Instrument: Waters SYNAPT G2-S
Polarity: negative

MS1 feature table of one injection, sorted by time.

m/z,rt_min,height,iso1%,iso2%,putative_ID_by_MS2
348.112,2.12,2.1e3,-,-,
259.082,2.12,2.1e3,-,-,
447.059,2.12,1.7e3,-,-,
415.123,2.12,1.6e3,-,-,
188.986,2.18,1.4e6,-,-,
109.030,2.18,1.9e5,-,-,
300.018,2.18,1.0e5,-,-,
330.028,2.18,5.1e4,-,-,
317.033,2.18,4.9e4,-,-,
121.030,2.18,4.0e4,-,-,
305.033,2.18,3.6e4,-,-,
303.017,2.18,2.2e4,-,-,
211.061,2.18,2.2e4,-,-,
151.040,2.18,1.8e4,9,-,
304.085,2.18,1.5e4,-,-,
223.061,2.18,1.4e4,-,-,
181.050,2.18,1.3e4,-,-,
230.012,2.18,9.3e3,-,-,
149.061,2.18,6.3e3,-,-,
285.145,2.18,5.7e3,-,-,
331.101,2.18,4.2e3,-,-,
137.061,2.18,4.1e3,-,-,
175.098,2.18,3.9e3,-,-,
225.077,2.18,3.8e3,-,-,
259.028,2.18,2.8e3,-,-,
261.043,2.18,2.6e3,-,-,
119.051,2.18,2.6e3,-,-,
293.123,2.18,2.0e3,-,-,
333.027,2.18,1.7e3,-,-,
292.086,2.18,1.7e3,-,-,
273.007,2.26,9.3e4,-,-,
275.023,2.26,7.7e4,-,-,
258.991,2.26,5.5e4,10,-,
193.050,2.26,2.4e4,-,-,
179.035,2.26,1.6e4,-,-,
135.045,2.26,7.6e3,-,-,
289.002,2.26,6.6e3,-,-,
317.087,2.26,4.2e3,-,-,
291.018,2.26,3.7e3,-,-,
134.037,2.26,3.4e3,-,-,
229.018,2.26,1.8e3,-,-,
245.012,2.32,6.9e5,-,-,
203.002,2.32,7.3e4,-,-,C7H7O5S-
371.097,2.32,2.3e4,-,-,
165.055,2.32,2.1e4,-,-,
415.159,2.32,1.8e4,-,-,
369.082,2.32,1.5e4,20,-,
218.996,2.32,1.1e4,-,-,
405.211,2.32,6.1e3,-,-,
399.128,2.32,4.8e3,-,-,
393.079,2.32,4.1e3,-,-,
333.118,2.32,3.3e3,-,-,
391.064,2.32,2.7e3,-,-,
379.161,2.32,2.5e3,-,-,
425.107,2.32,2.4e3,-,-,
255.088,2.32,2.3e3,-,-,
429.138,2.32,1.9e3,-,-,
355.103,2.32,1.7e3,-,-,
212.003,2.40,6.4e6,-,-,
263.104,2.40,8.8e5,-,-,Phenylacetylglutamine; C13H16N2O4 [M-H]-
145.062,2.40,2.2e5,-,-,
215.002,2.40,3.4e4,-,-,
242.997,2.40,1.2e4,-,-,
128.035,2.40,6.1e3,-,-,
163.040,2.40,2.4e3,-,-,
178.051,2.46,3.1e6,-,-,
339.075,2.46,3.6e4,-,-,
338.087,2.46,3.2e4,-,-,
383.043,2.46,2.4e4,-,-,
289.038,2.46,2.3e4,-,-,
327.072,2.46,1.2e4,-,-,
162.056,2.46,7.8e3,-,-,
160.040,2.46,7.1e3,-,-,
167.036,2.46,4.8e3,-,-,
306.101,2.46,3.3e3,-,-,
355.048,2.46,2.4e3,-,-,
341.033,2.46,2.4e3,-,-,
261.134,2.46,2.3e3,-,-,
299.023,2.46,2.2e3,-,-,
305.105,2.46,1.7e3,-,-,
447.185,2.46,1.6e3,-,-,
287.023,2.52,7.2e4,-,-,
367.103,2.52,6.1e4,15,-,
230.997,2.52,6.0e4,9,-,
241.119,2.52,5.7e4,-,-,
357.118,2.52,3.9e4,16,-,
373.113,2.52,2.7e4,19,-,
323.080,2.52,2.5e4,-,-,
258.991,2.52,1.7e4,-,-,
415.032,2.52,9.3e3,-,-,
343.139,2.52,9.1e3,21,-,
359.134,2.52,8.6e3,-,-,
395.096,2.52,7.8e3,22,-,
371.134,2.52,6.9e3,-,-,
399.165,2.52,6.7e3,18,-,
191.056,2.52,6.4e3,-,-,
207.066,2.52,5.8e3,-,-,
335.134,2.52,5.0e3,-,-,
195.066,2.52,4.7e3,-,-,
443.193,2.52,4.3e3,-,-,
525.123,2.52,4.2e3,-,-,
197.082,2.52,3.5e3,-,-,
285.007,2.52,3.2e3,-,-,
341.123,2.52,2.4e3,-,-,
219.065,2.52,2.3e3,-,-,
153.092,2.52,1.8e3,-,-,
230.013,2.60,2.0e4,-,-,
259.119,2.60,1.9e4,-,-,
401.180,2.60,1.5e4,17,-,
281.101,2.60,6.3e3,-,-,
331.049,2.60,5.5e3,-,-,
411.092,2.60,3.6e3,-,-,
429.211,2.60,3.6e3,28,-,
131.037,2.60,2.2e3,-,-,
271.028,2.66,6.3e4,-,-,
319.139,2.66,4.7e4,-,-,
193.035,2.66,1.9e4,-,-,
242.013,2.66,1.7e4,-,-,
321.155,2.66,1.6e4,-,-,
257.012,2.66,1.5e4,-,-,
259.028,2.66,1.4e4,-,-,
215.092,2.66,7.0e3,-,-,
181.051,2.66,6.3e3,-,-,
177.056,2.66,5.5e3,-,-,
439.124,2.66,3.1e3,-,-,
237.075,2.66,2.3e3,-,-,
243.123,2.66,2.1e3,-,-,
345.155,2.74,7.3e4,-,-,C16H25O8-
245.049,2.74,3.4e4,-,-,
201.113,2.74,1.6e4,-,-,
247.028,2.74,6.0e3,-,-,
329.033,2.74,5.8e3,-,-,
379.102,2.74,3.3e3,-,-,
465.195,2.74,2.8e3,-,-,
269.101,2.74,2.1e3,-,-,
405.175,2.74,1.9e3,-,-,
213.077,2.74,1.9e3,-,-,
315.017,2.74,1.8e3,-,-,
369.118,2.74,1.8e3,-,-,
203.002,2.80,2.3e5,7,4,
123.045,2.80,2.5e4,-,-,
151.040,2.80,9.7e3,-,-,
157.087,2.80,9.6e3,-,-,
447.222,2.80,4.6e3,-,-,
349.149,2.80,3.6e3,-,-,
308.116,2.80,1.7e3,-,-,
187.097,2.88,9.8e4,-,-,
187.008,2.94,6.5e6,-,-,
107.050,2.94,5.9e5,-,-,
283.082,2.94,9.8e4,-,-,
350.086,2.94,8.5e3,-,-,
316.964,2.94,1.7e3,-,-,
495.221,2.99,3.9e4,-,-,
273.006,2.99,2.3e4,-,-,
217.017,2.99,4.4e3,-,-,
325.095,3.07,3.3e5,10,5,
203.001,3.07,7.5e4,-,-,C7H7O5S-
339.074,3.07,4.6e4,-,-,
123.045,3.07,9.5e3,-,-,
323.079,3.07,7.2e3,-,-,
347.076,3.07,6.9e3,-,-,
359.133,3.07,6.8e3,21,-,
361.056,3.07,6.2e3,-,-,
557.060,3.07,4.4e3,-,-,
227.129,3.07,2.2e3,-,-,
368.079,3.13,1.7e4,-,-,
403.195,3.13,1.1e4,-,-,
375.128,3.13,1.0e4,17,-,
447.221,3.13,8.1e3,-,-,
383.096,3.13,7.9e3,-,-,
429.210,3.13,5.4e3,-,-,
165.055,3.13,4.1e3,-,-,
427.195,3.21,2.8e4,19,-,
207.064,3.21,2.7e4,-,-,
283.027,3.21,2.0e4,-,-,
401.179,3.21,1.7e4,-,-,
343.139,3.21,9.2e3,14,-,
193.050,3.21,6.1e3,-,-,
141.092,3.21,4.9e3,-,-,
203.071,3.21,3.5e3,-,-,
397.110,3.21,3.2e3,30,-,
178.050,3.21,2.9e3,21,-,
206.082,3.21,2.6e3,-,-,
439.122,3.21,2.5e3,-,-,
431.098,3.21,2.3e3,-,-,
495.183,3.21,2.0e3,-,-,
205.050,3.21,1.9e3,-,-,
469.167,3.21,1.8e3,-,-,
135.045,3.21,1.6e3,-,-,
497.237,3.27,1.5e4,-,-,
212.002,3.27,1.3e4,11,-,
239.090,3.27,5.8e3,-,-,
367.103,3.27,4.2e3,-,-,
397.149,3.27,3.1e3,-,-,
299.022,3.27,2.8e3,-,-,
219.123,3.27,2.4e3,-,-,
289.038,3.27,2.3e3,-,-,
199.098,3.27,2.3e3,-,-,
285.006,3.27,2.2e3,-,-,
349.149,3.27,2.2e3,-,-,
229.016,3.35,9.3e3,-,-,
297.042,3.35,4.7e3,-,-,
399.147,3.35,2.0e3,-,-,
249.076,3.35,1.9e3,-,-,
271.027,3.35,1.8e3,-,-,
393.116,3.35,1.8e3,-,-,
201.113,3.35,1.7e3,-,-,
267.134,3.41,1.2e4,16,-,
439.158,3.41,1.0e4,22,16,
321.153,3.41,6.0e3,-,-,
431.226,3.41,5.2e3,-,-,
341.123,3.41,3.1e3,-,-,
211.060,3.41,3.0e3,-,-,
259.027,3.41,2.7e3,-,-,
495.221,3.41,2.4e3,-,-,
208.061,3.41,2.1e3,-,-,
233.042,3.41,1.8e3,-,-,
313.037,3.41,1.8e3,-,-,
303.052,3.41,1.6e3,-,-,
345.153,3.47,7.7e3,-,-,
236.092,3.47,7.5e3,-,-,
195.066,3.47,3.7e3,-,-,
477.175,3.47,1.7e3,-,-,
449.200,3.55,6.8e3,22,-,
273.042,3.55,6.1e3,-,-,
363.164,3.55,4.7e3,-,-,
403.159,3.55,4.4e3,-,-,
253.107,3.55,2.8e3,-,-,
471.182,3.55,2.8e3,-,-,
371.095,3.55,2.6e3,-,-,
233.012,3.55,1.9e3,-,-,
339.071,3.55,1.7e3,-,-,
248.095,3.60,1.6e4,-,-,
361.148,3.60,1.2e4,20,-,
135.045,3.60,4.9e3,-,-,
385.184,3.60,4.3e3,-,-,
383.131,3.60,4.2e3,-,-,
399.163,3.60,3.0e3,41,-,
141.092,3.60,2.8e3,-,-,
347.169,3.60,2.7e3,-,-,
349.090,3.60,2.6e3,-,-,
425.180,3.60,1.9e3,-,-,
197.081,3.68,1.8e4,-,-,
219.063,3.68,1.4e4,-,-,
153.092,3.68,4.9e3,-,-,
396.110,3.68,3.2e3,-,-,
287.050,3.68,1.7e3,-,-,
387.200,3.74,1.7e4,-,-,
383.096,3.74,6.8e3,-,-,
273.006,3.74,3.9e3,-,-,
207.063,3.74,3.8e3,-,-,
243.123,3.74,2.8e3,-,-,
309.042,3.74,1.9e3,16,-,
445.178,3.74,1.8e3,-,-,
405.077,3.74,1.7e3,-,-,
313.091,3.82,1.7e4,-,-,
367.102,3.82,6.7e3,-,-,
193.050,3.82,3.8e3,-,-,
371.077,3.82,3.7e3,-,-,
231.123,3.82,3.6e3,-,-,
381.116,3.82,2.9e3,-,-,
171.102,3.82,1.6e3,-,-,
325.092,3.88,2.1e4,-,-,
383.169,3.88,7.4e3,-,-,
447.221,3.88,7.1e3,25,-,
393.079,3.88,6.3e3,-,-,
193.035,3.88,3.8e3,-,-,
437.108,3.88,3.0e3,-,-,
394.095,3.88,2.0e3,-,-,
382.095,3.88,1.6e3,-,-,
385.167,3.94,5.3e4,18,3,
459.148,3.94,1.7e4,22,-,
481.130,3.94,6.9e3,-,-,
397.148,3.94,4.6e3,-,-,
257.081,3.94,4.2e3,-,-,
283.118,3.94,3.6e3,-,-,
119.050,3.94,3.4e3,-,-,
222.973,3.94,2.5e3,-,-,
445.205,3.94,2.3e3,-,-,
473.127,3.94,2.0e3,-,-,
263.089,3.94,1.8e3,-,-,
377.143,3.94,1.7e3,-,-,
359.133,4.02,1.7e4,15,-,
183.102,4.02,1.3e4,12,-,
229.017,4.02,9.3e3,-,-,
427.121,4.02,8.3e3,-,-,
457.133,4.02,4.2e3,-,-,
245.139,4.02,3.0e3,-,-,
363.165,4.02,2.7e3,-,-,
479.115,4.02,2.0e3,-,-,
204.066,4.07,2.3e5,-,-,C11H10NO3-
273.043,4.07,1.8e4,-,-,
425.144,4.07,1.8e4,-,-,
217.017,4.15,3.9e4,-,-,
341.032,4.15,4.5e3,-,-,
401.180,4.21,4.9e3,-,-,
397.148,4.21,4.6e3,-,-,
469.073,4.21,4.0e3,-,-,
287.149,4.21,2.5e3,-,-,
242.997,4.21,2.1e3,-,-,
465.136,4.21,2.0e3,-,-,
447.186,4.29,3.9e3,-,-,
297.043,4.29,2.7e3,-,-,
437.108,4.29,2.4e3,-,-,
187.097,4.35,1.1e5,-,-,
209.079,4.35,4.7e4,-,-,C9H14NaO4-
485.164,4.35,2.2e4,-,-,
396.111,4.35,1.4e4,24,3,
507.147,4.35,6.6e3,-,-,
449.200,4.35,2.9e3,-,-,
241.108,4.35,2.4e3,-,-,
257.101,4.35,2.2e3,-,-,
433.110,4.35,1.7e3,-,-,
463.123,4.41,1.6e4,-,-,
427.195,4.41,4.1e3,-,-,
411.128,4.41,2.8e3,21,-,
433.206,4.41,1.9e3,-,-,
259.028,4.41,1.8e3,-,-,
527.248,4.49,2.1e4,-,-,
497.238,4.49,1.6e4,-,-,
373.150,4.49,2.3e3,-,-,
329.105,4.49,1.6e3,-,-,
243.124,4.54,7.8e3,-,-,
265.106,4.54,3.4e3,-,-,
225.113,4.54,2.0e3,-,-,
153.092,4.54,1.9e3,-,-,
455.190,4.54,1.7e3,-,-,
269.150,4.62,5.7e5,11,1,C13H21N2O4-
495.222,4.62,6.3e4,-,-,
337.137,4.62,1.8e4,-,-,
361.149,4.62,7.9e3,18,-,
398.126,4.62,4.3e3,-,-,
497.229,4.62,3.3e3,-,-,
368.079,4.62,2.8e3,-,-,
411.202,4.62,2.7e3,-,-,
385.185,4.62,2.6e3,19,-,
405.123,4.62,1.9e3,-,-,
549.115,4.62,1.8e3,-,-,
375.164,4.62,1.6e3,-,-,
345.155,4.68,2.7e6,14,2,
405.176,4.68,8.6e4,19,-,
413.141,4.68,5.3e4,17,-,
485.165,4.68,1.7e4,-,-,
445.078,4.68,8.7e3,27,-,
444.070,4.68,4.9e3,-,-,
285.134,4.68,4.2e3,-,-,
231.033,4.68,4.0e3,-,-,
481.129,4.68,3.6e3,-,-,
327.144,4.68,3.5e3,-,-,
429.108,4.68,2.4e3,-,-,
137.024,4.68,2.2e3,-,-,
490.076,4.68,1.7e3,-,-,
201.022,4.76,6.0e3,-,-,
327.107,4.76,4.7e3,-,-,
385.168,4.76,2.3e3,-,-,
383.152,4.82,1.3e4,-,-,
279.134,4.82,1.2e4,-,-,
217.017,4.82,8.1e3,-,-,
385.147,4.82,3.6e3,-,-,
185.118,4.82,2.4e3,-,-,
145.931,4.82,2.0e3,-,-,
616.276,4.82,2.0e3,-,-,
271.116,4.82,1.8e3,-,-,
319.190,4.88,4.2e4,-,-,
394.096,4.88,2.7e3,-,-,
267.122,4.88,1.8e3,-,-,
363.164,4.88,1.7e3,-,-,
345.154,4.96,5.4e5,14,-,C16H25O8-
413.141,4.96,4.6e4,19,-,
389.089,4.96,4.4e4,19,-,
429.194,4.96,1.3e4,-,-,
481.128,4.96,7.3e3,14,-,
509.238,4.96,5.3e3,-,-,
444.071,4.96,4.4e3,-,-,
549.115,4.96,3.6e3,-,-,
617.102,4.96,1.9e3,-,-,
403.112,4.96,1.7e3,-,-,
338.069,5.09,1.9e4,-,-,
398.126,5.09,1.3e4,19,-,
543.278,5.09,6.5e3,-,-,
381.137,5.09,5.1e3,-,-,
283.118,5.09,3.1e3,-,-,
325.037,5.09,1.7e3,-,-,
493.133,5.15,2.4e4,-,-,
515.115,5.15,9.5e3,-,-,
387.164,5.15,5.3e3,-,-,
477.211,5.15,2.3e3,-,-,
513.231,5.15,2.3e3,14,-,
243.123,5.23,1.6e4,14,-,C12H19O5-
265.104,5.23,8.6e3,-,-,
174.956,5.23,3.9e3,-,-,
425.179,5.23,3.4e3,21,-,
229.017,5.23,2.1e3,-,-,
455.152,5.29,8.4e3,-,-,
273.170,5.29,6.1e3,14,-,
199.133,5.29,5.4e3,-,-,
227.034,5.29,3.8e3,-,-,
361.148,5.29,3.0e3,-,-,
360.237,5.29,2.5e3,-,-,
217.017,5.29,2.0e3,-,-,
